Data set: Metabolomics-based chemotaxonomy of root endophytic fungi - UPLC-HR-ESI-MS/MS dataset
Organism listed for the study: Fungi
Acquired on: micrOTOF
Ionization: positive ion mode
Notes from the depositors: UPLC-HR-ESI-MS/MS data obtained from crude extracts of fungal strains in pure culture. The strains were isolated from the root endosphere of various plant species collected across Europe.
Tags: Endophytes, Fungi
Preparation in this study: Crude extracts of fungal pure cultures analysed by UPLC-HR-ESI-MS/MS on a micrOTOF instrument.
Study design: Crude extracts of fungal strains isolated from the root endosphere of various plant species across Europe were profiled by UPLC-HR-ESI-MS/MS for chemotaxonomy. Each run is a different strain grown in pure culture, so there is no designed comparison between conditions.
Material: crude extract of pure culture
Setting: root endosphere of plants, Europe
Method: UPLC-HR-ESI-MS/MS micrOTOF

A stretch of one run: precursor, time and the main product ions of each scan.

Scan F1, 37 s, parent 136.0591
strong (>30%): 125.093 125.107

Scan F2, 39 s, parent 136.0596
strong (>30%): 125.150

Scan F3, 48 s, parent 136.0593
strong (>30%): 125.093 125.150

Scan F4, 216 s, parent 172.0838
strong (>30%): 97.980 97.986 97.992 111.083 115.053 118.050 122.072 132.085 170.097

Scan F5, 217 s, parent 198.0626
strong (>30%): 101.948 105.069 108.032 128.051 130.057 131.058 133.007 137.065 141.050 142.062 143.048 171.084 183.049

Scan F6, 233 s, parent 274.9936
strong (>30%): 118.063 119.066 119.073 119.080 138.019 145.045 145.052 149.026 149.034 164.023
medium (5-30%): 118.056 118.070 119.087 138.026 145.060 164.031 191.180 195.027

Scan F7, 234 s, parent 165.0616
strong (>30%): 95.047 95.054 95.060 95.066 98.969 98.975 98.982 115.033 115.040 115.047 118.056 118.063 118.070 118.077 155.943

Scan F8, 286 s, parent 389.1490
strong (>30%): 105.069 123.077 125.058 129.066 143.071 156.085 200.106
medium (5-30%): 134.056 146.102 149.049 151.072 158.099 159.123 172.107 183.109 193.099 218.121 231.093

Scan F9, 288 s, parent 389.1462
strong (>30%): 95.078 95.084 120.080 142.047 142.054 149.018 149.026 155.071 155.079 157.094 157.102 157.110 158.091 158.099 161.075 188.110 207.093 207.102

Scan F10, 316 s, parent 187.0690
strong (>30%): 102.115 109.071 115.040 117.072 128.065 139.050 155.063 157.071 160.045
medium (5-30%): 129.066 143.048 152.065

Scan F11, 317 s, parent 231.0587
strong (>30%): 128.058 129.066 147.040 157.063 160.045 169.063 175.036 175.069
medium (5-30%): 105.062 115.053 117.065 119.038 133.065 141.065 148.051

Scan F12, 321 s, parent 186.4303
strong (>30%): 97.058 97.064 97.070 102.128 103.125 120.045 122.050 126.983 128.080 131.095 135.117 150.028 151.033

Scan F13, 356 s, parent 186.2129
strong (>30%): 100.065 100.071 100.950 100.956 100.963 114.999 115.006 115.013 116.962 116.969 116.976 123.049 123.056 127.025 127.047 127.054 131.044 131.051

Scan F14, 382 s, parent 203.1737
strong (>30%): 95.078 95.084 97.967 103.054 105.069 106.067 107.090 115.053 117.010 118.077 119.087 119.996 130.071 132.085 133.102 139.103
medium (5-30%): 119.038 145.091

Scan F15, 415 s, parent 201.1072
strong (>30%): 95.047 95.054 97.973 97.980 100.963 100.969 105.075 109.097 113.959 115.047 119.087 124.037 141.004 147.117 161.067

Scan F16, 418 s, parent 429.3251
strong (>30%): 119.073 119.080 119.087 123.105 123.112 123.119 123.126 135.065 135.073 135.080 139.103 139.110 160.109 160.117 197.126 197.135 411.675 411.752

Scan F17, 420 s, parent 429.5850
strong (>30%): 99.076 99.083 107.077 107.083 109.064 109.071 109.077 123.105 123.112 123.119 123.126 135.073 135.080 163.040 302.123 302.134 411.675 411.752

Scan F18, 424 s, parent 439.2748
strong (>30%): 109.104 267.166 284.162 285.179
medium (5-30%): 95.078 95.084 95.091 99.070 99.076 99.083 107.090 155.095 173.092 213.123 283.167 297.186 411.675 411.752

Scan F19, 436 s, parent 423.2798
strong (>30%): 109.071 109.077 123.105 123.112 171.076 171.084 173.067 173.075 173.083 173.092 173.100 173.108 173.117 411.675 411.752
medium (5-30%): 123.119 171.067 175.136

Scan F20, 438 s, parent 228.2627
strong (>30%): 96.103 97.973 105.069 105.075 109.104 110.949 114.958 114.965 115.927 115.934 121.091 121.098 151.033 162.068 176.982 176.990 201.177 228.263

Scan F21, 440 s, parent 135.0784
strong (>30%): 124.951 124.958 124.965 124.972

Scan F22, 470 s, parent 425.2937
strong (>30%): 99.070 99.076 99.083 109.057 109.097 121.098 123.112 133.102 145.091 157.102 175.128 189.130 199.137 379.286 407.279 411.675 411.726 411.752

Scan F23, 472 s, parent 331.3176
strong (>30%): 117.072 119.080 177.058 181.095 201.051 207.020 217.044 223.064 296.169
medium (5-30%): 95.091 95.097 111.089 133.073 159.034 159.074 210.019 220.076 225.060

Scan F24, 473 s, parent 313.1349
strong (>30%): 102.115 102.121 102.128 102.134 207.020 207.029
medium (5-30%): 95.078 95.084 95.091 102.140 158.131 189.043 189.052 204.043 207.011 207.038 208.035 218.055

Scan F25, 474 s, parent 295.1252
strong (>30%): 107.031 107.037 107.044 107.050 107.057
medium (5-30%): 95.084 115.961 117.953 117.960 126.997 127.004 131.080 133.080 133.087 133.968 149.057 149.065 266.979

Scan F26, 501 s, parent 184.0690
strong (>30%): 102.134 111.089 122.064 130.949

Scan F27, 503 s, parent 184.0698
strong (>30%): 102.134 128.958
medium (5-30%): 118.969 126.961 127.972 131.087 155.895

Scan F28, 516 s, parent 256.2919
strong (>30%): 96.072 96.078 97.064 100.925 109.070 109.077 119.073 119.080 122.100 122.107 132.005 132.012 132.020 137.095 137.103 147.110 199.102 199.111

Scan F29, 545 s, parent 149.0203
strong (>30%): 125.136

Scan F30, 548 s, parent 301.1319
strong (>30%): 97.095 97.102 102.128 105.075 113.059 115.954 125.051 146.056 157.094 169.964 199.084 200.008 213.123 221.142 233.173

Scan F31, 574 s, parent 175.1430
strong (>30%): 117.065 117.072 125.093 125.150 155.895

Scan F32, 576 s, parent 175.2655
strong (>30%): 95.078 95.084 105.062 106.067 129.059 131.080

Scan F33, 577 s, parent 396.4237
strong (>30%): 102.128 121.091 123.091 147.117 149.018 165.090 173.100 185.108 187.109 189.156 190.031 224.137 278.050 364.128 375.301 393.215

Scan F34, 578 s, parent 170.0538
strong (>30%): 105.049 105.069 117.065 125.136 131.954 167.079

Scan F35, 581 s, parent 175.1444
strong (>30%): 103.041 103.047 103.054 105.088 105.095 133.094 133.102

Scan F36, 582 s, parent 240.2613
strong (>30%): 97.961 102.076 102.083 102.121 102.128 102.134 105.056 105.062 106.067 106.074 107.031 107.037 111.036 125.015 143.078 146.095 146.102 161.107

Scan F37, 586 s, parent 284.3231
strong (>30%): 168.082 284.322
medium (5-30%): 95.084 95.091 96.084 107.090 109.037 121.056 129.066 133.102 137.132 143.086 153.038 157.102 161.132 168.057 207.999 222.116

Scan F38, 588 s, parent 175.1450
strong (>30%): 117.037 117.051 129.059 132.056

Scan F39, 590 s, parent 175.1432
strong (>30%): 125.136 141.057 141.065 141.072

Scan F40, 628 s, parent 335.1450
strong (>30%): 95.078 95.084 95.091 95.097 116.976 123.119 152.983 156.983 158.978 160.970 170.992 174.952 184.978 199.021
medium (5-30%): 95.072 150.986 154.961 168.989

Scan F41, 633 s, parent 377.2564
strong (>30%): 95.078 95.084 95.091 107.077 107.083 107.090 107.096 109.090 109.097 110.061 110.068 164.145 173.133 173.142 175.136 175.145 197.108 215.978

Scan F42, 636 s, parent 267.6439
strong (>30%): 97.083 97.089 109.070 109.077 109.084 119.087 121.112 121.119 131.080 131.087 156.983 157.971 157.979 167.079 167.087 211.106 223.035 223.045

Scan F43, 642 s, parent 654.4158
strong (>30%): 190.066 210.129 210.138 210.148 411.675 411.752 523.974 649.831 649.864 649.961
medium (5-30%): 185.108 196.129 214.144 255.219 272.151 314.061 464.284 502.608

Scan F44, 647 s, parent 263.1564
strong (>30%): 97.058 97.064 105.069 108.084 111.076 113.986 117.079 120.951 123.028 123.049 137.058 146.041 147.040 151.033 152.073 161.067 174.893 203.109

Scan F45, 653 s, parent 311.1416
strong (>30%): 95.084 97.095 97.102 97.108 107.077 107.083 107.103 109.097 109.104 121.105 143.139 145.014 189.034 189.043 189.052 189.060 239.175 239.185

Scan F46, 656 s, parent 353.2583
strong (>30%): 96.084 96.090 102.115 102.121 102.128 107.083 133.094 133.102 142.987 222.040 222.050 226.023 226.033 254.013 254.024 254.034 254.044 256.022

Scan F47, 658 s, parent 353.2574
strong (>30%): 95.072 95.078 95.084 96.084 96.090 222.021 222.031 222.040 222.050 224.023 224.032 224.042 254.003 254.013 254.024 254.034 254.044 254.054

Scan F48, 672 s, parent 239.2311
strong (>30%): 95.078 95.084 95.091 102.115 111.056 112.958 115.053 121.056 130.158 142.987 151.064 157.063 158.978

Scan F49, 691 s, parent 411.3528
strong (>30%): 109.064 156.975 156.983 156.991 156.999 158.970 158.978 158.986 164.984 164.992 240.956 240.966 241.016 241.025 241.035 365.280 365.292 411.352

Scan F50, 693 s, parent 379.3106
strong (>30%): 95.084 97.058 97.064 98.093 98.099 98.105 109.104 109.110 156.991 164.902 164.910 213.995 214.004 214.014 233.222 277.182 341.243 341.255

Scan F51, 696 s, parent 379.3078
strong (>30%): 95.072 95.078 95.084 95.091 105.062 105.069 156.983 156.991 156.999 157.007 159.098 159.107 159.115 193.964 213.986 213.995 214.004 217.990

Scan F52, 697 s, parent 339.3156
strong (>30%): 95.084 97.095 97.102 97.108 97.114 105.036 109.090 109.097 109.104 121.098 121.105 156.991 156.999 158.970 158.978 159.981 176.940 176.948

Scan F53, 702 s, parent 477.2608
strong (>30%): 169.046 169.055 181.009 181.018 181.026 213.021 214.999 227.017 227.027 227.036 253.083 395.207 395.220 396.192 396.205 396.218 411.675 411.752

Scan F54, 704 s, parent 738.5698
strong (>30%): 95.084 95.091 123.119 171.076 276.263 279.216 377.309 391.278 411.675 411.752 474.341 649.831 649.961 734.436 734.539 735.555 736.503 736.554

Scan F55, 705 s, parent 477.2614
strong (>30%): 111.083 157.078 161.083 173.092 181.026 183.023 191.100 201.015 215.009 395.194 411.314 411.675 411.752
medium (5-30%): 163.072 170.022 185.056 393.315 415.187

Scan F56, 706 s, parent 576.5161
strong (>30%): 102.128 102.134 250.252 411.675 411.752
medium (5-30%): 102.140 121.042 153.046 166.111 166.120 171.134 178.073 247.247 273.137 323.312 328.955 328.966 573.410

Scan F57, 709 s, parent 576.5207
strong (>30%): 141.087 144.999 146.087 148.113 163.113 169.030 181.052 243.873 264.216 264.226 276.252 276.263 276.273 297.186 375.043 411.675 411.752 504.503

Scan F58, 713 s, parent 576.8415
strong (>30%): 95.072 95.078 95.084 95.091 109.084 109.090 109.097 109.104 109.110 123.112 123.119 135.110 135.117 137.125 137.132 137.140 411.675 411.752

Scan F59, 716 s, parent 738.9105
strong (>30%): 276.263 309.274 411.675 411.752 734.573
medium (5-30%): 97.095 97.102 126.068 131.065 149.127 177.151 207.029 277.256 300.282 396.331 474.355 649.864 649.961

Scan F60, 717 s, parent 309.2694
strong (>30%): 110.054 111.076 133.968 137.132 142.123 143.078 145.979 177.049 199.030 268.299

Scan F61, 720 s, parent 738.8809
strong (>30%): 267.259 276.263 277.256 341.302 342.300 381.280 411.675
medium (5-30%): 125.129 137.125 184.073 378.322 382.285 384.287 411.752 560.511 649.831 649.961 736.606

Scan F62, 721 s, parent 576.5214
strong (>30%): 99.045 102.128 102.134 183.014 183.023 183.031 183.040 188.197 234.222 262.289 300.304 300.315 411.675 411.752
medium (5-30%): 163.137 163.145 188.188 270.101

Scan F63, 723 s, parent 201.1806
strong (>30%): 95.072 95.078 95.084 95.091 108.045 108.051 108.058 108.065 127.076 127.083 142.077 142.085 142.092 155.879

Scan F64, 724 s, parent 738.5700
strong (>30%): 363.304 363.316 411.675 411.752 474.369 474.383 474.397 649.831 649.864 649.961 736.589 736.606
medium (5-30%): 195.089 362.300 363.292 410.348 411.726 734.573

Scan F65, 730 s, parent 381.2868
strong (>30%): 95.078 95.084 96.084 96.090 96.097 97.102 97.108 97.114 102.108 102.115 110.094 110.101 110.108 123.112 123.119 169.096 199.137 342.300

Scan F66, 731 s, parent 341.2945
strong (>30%): 95.072 95.078 95.084 95.091 95.097 95.103 97.095 97.102 97.108 109.090 109.097 109.104 109.110
medium (5-30%): 99.108 101.059 107.096 132.085 147.148

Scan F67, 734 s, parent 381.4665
strong (>30%): 102.128 107.077 107.083 107.090 109.097 109.104 130.064 143.071 143.078 159.115 159.123 169.079 169.088 169.096 213.995 214.004 214.014 253.184

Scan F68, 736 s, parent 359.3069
strong (>30%): 95.078 95.084 95.091 109.104
medium (5-30%): 95.072 95.097 96.084 101.052 107.083 107.090 109.097 109.110 159.098 159.107 170.030 170.039 170.047 201.132

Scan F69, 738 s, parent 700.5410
strong (>30%): 117.079 117.085 117.092 133.072 133.080 133.087 133.094 155.174 158.954 158.962 177.092 177.100 177.109 411.675 411.752 649.831 649.864 649.961

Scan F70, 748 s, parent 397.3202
strong (>30%): 120.080 121.098 129.059 135.124 143.086 145.098 148.120 157.094 159.107 185.117 195.107 211.152 212.141 213.002 213.141 251.127 254.186 269.184

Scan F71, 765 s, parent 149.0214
strong (>30%): 125.093 125.107

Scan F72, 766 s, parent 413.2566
strong (>30%): 156.983 191.100 411.675 411.752
medium (5-30%): 102.121 107.083 109.097 135.110 158.978 174.012 178.998 205.196 241.006 241.035 270.968 396.433 411.340 411.726

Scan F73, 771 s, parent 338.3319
strong (>30%): 96.084 97.058 97.064 97.070 100.059 100.065 100.071 100.078 100.084 114.088 114.095 114.102 121.091 121.098 121.105 151.158 161.099 161.107
